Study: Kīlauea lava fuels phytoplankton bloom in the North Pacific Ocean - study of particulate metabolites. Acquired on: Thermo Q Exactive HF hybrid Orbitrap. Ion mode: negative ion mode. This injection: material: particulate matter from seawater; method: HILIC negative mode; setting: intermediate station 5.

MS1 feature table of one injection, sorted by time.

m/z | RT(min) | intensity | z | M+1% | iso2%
161.9794 | 13.08 | 8.7e4 | - | - | -
161.0238 | 13.08 | 7.9e4 | - | - | -
120.0373 | 13.09 | 1.0e5 | - | - | -
102.0266 | 13.09 | 9.9e4 | - | - | -
270.0663 | 13.09 | 9.8e4 | - | - | -
114.9351 | 13.11 | 2.6e5 | - | - | -
61.0270 | 13.11 | 1.5e5 | - | - | -
199.1700 | 13.12 | 6.1e4 | - | - | -
214.0806 | 13.14 | 2.3e5 | - | - | -
151.0394 | 13.14 | 6.1e4 | - | - | -
118.0404 | 13.14 | 5.8e4 | - | - | -
147.0292 | 13.15 | 1.7e5 | - | - | -
350.8677 | 13.17 | 1.6e5 | - | - | -
193.9729 | 13.17 | 1.0e5 | - | - | -
60.8695 | 13.18 | 3.0e5 | - | - | -
117.9277 | 13.18 | 9.7e4 | - | - | -
85.0283 | 13.18 | 6.7e4 | - | - | -
323.0291 | 13.20 | 1.4e5 | - | - | -
60.9760 | 13.20 | 1.3e5 | - | - | -
210.9957 | 13.20 | 1.2e5 | - | - | -
61.0097 | 13.20 | 1.2e5 | - | - | -
312.8972 | 13.20 | 7.8e4 | - | - | -
135.9818 | 13.21 | 1.2e5 | - | - | -
60.8695 | 13.23 | 2.7e5 | - | - | -
76.9969 | 13.24 | 7.9e4 | - | - | -
89.0233 | 13.24 | 7.0e4 | - | - | -
145.0135 | 13.24 | 6.9e4 | - | - | -
114.9352 | 13.26 | 3.0e5 | - | - | -
171.1385 | 13.26 | 1.2e5 | - | - | -
103.9979 | 13.28 | 9.8e4 | - | - | -
101.0233 | 13.29 | 1.3e5 | - | - | -
228.0701 | 13.29 | 8.2e4 | - | - | -
111.0190 | 13.29 | 7.6e4 | - | - | -
179.0557 | 13.31 | 2.2e5 | - | - | -
109.0397 | 13.31 | 1.9e5 | - | - | -
199.1700 | 13.34 | 7.4e4 | - | - | -
60.9583 | 13.35 | 1.5e5 | - | - | -
218.9698 | 13.35 | 8.9e4 | - | - | -
84.0079 | 13.37 | 6.5e4 | - | - | -
129.0547 | 13.37 | 5.8e4 | - | - | -
94.9631 | 13.38 | 1.2e5 | - | - | -
351.0419 | 13.38 | 8.6e4 | - | - | -
60.8695 | 13.40 | 3.3e5 | - | - | -
118.9653 | 13.40 | 2.0e5 | - | - | -
110.9335 | 13.40 | 9.0e4 | - | - | -
233.1546 | 13.40 | 5.8e4 | - | - | -
63.9996 | 13.41 | 8.7e4 | - | - | -
115.0027 | 13.41 | 7.8e4 | - | - | -
284.2682 | 13.41 | 7.6e4 | - | - | -
348.8813 | 13.41 | 7.6e4 | - | - | -
208.9497 | 13.43 | 1.3e5 | - | - | -
103.0390 | 13.43 | 8.7e4 | - | - | -
110.9250 | 13.44 | 6.5e4 | - | - | -
348.9129 | 13.46 | 6.2e4 | - | - | -
78.9579 | 13.47 | 6.1e4 | - | - | -
223.7980 | 13.47 | 5.8e4 | - | - | -
83.0239 | 13.49 | 2.1e5 | - | - | -
228.9273 | 13.49 | 7.6e4 | - | - | -
60.9732 | 13.50 | 1.4e5 | - | - | -
222.9300 | 13.50 | 1.2e5 | - | - | -
312.8969 | 13.50 | 7.8e4 | - | - | -
132.0558 | 13.52 | 8.3e4 | - | - | -
89.0233 | 13.52 | 5.5e4 | - | - | -
114.9352 | 13.54 | 3.6e5 | - | - | -
61.0170 | 13.54 | 2.9e5 | - | - | -
60.9670 | 13.54 | 1.9e5 | - | - | -
227.7561 | 13.55 | 1.3e5 | - | - | -
283.6375 | 13.55 | 9.3e4 | - | - | -
107.0353 | 13.57 | 2.1e5 | - | - | -
117.9278 | 13.57 | 5.7e4 | - | - | -
61.0094 | 13.58 | 1.2e5 | - | - | -
228.0701 | 13.58 | 7.8e4 | - | - | -
310.8984 | 13.58 | 6.0e4 | - | - | -
114.9352 | 13.60 | 3.2e5 | - | - | -
162.9761 | 13.61 | 8.0e4 | - | - | -
205.1595 | 13.63 | 3.4e5 | - | - | -
227.7534 | 13.66 | 1.0e5 | - | - | -
93.0335 | 13.67 | 2.5e5 | - | - | -
121.0285 | 13.69 | 2.6e5 | - | - | -
60.9763 | 13.70 | 1.3e5 | - | - | -
212.8726 | 13.70 | 8.8e4 | - | - | -
214.0802 | 13.72 | 2.3e5 | - | - | -
61.0273 | 13.72 | 2.1e5 | - | - | -
158.0076 | 13.72 | 2.1e5 | - | - | -
138.0188 | 13.72 | 1.5e5 | - | - | -
207.9532 | 13.72 | 1.2e5 | - | - | -
112.9846 | 13.72 | 1.1e5 | - | - | -
85.0283 | 13.72 | 7.0e4 | - | - | -
103.9885 | 13.73 | 1.4e5 | - | - | -
88.0030 | 13.73 | 5.7e4 | - | - | -
157.0004 | 13.75 | 8.2e4 | - | - | -
101.0233 | 13.75 | 7.9e4 | - | - | -
142.9164 | 13.77 | 9.5e4 | - | - | -
101.0598 | 13.78 | 1.5e5 | - | - | -
152.9470 | 13.78 | 1.0e5 | - | - | -
250.9631 | 13.78 | 7.9e4 | - | - | -
263.9123 | 13.78 | 7.9e4 | - | - | -
228.0702 | 13.78 | 5.9e4 | - | - | -
214.0816 | 13.81 | 2.5e5 | - | - | -
129.0912 | 13.81 | 1.0e5 | - | - | -
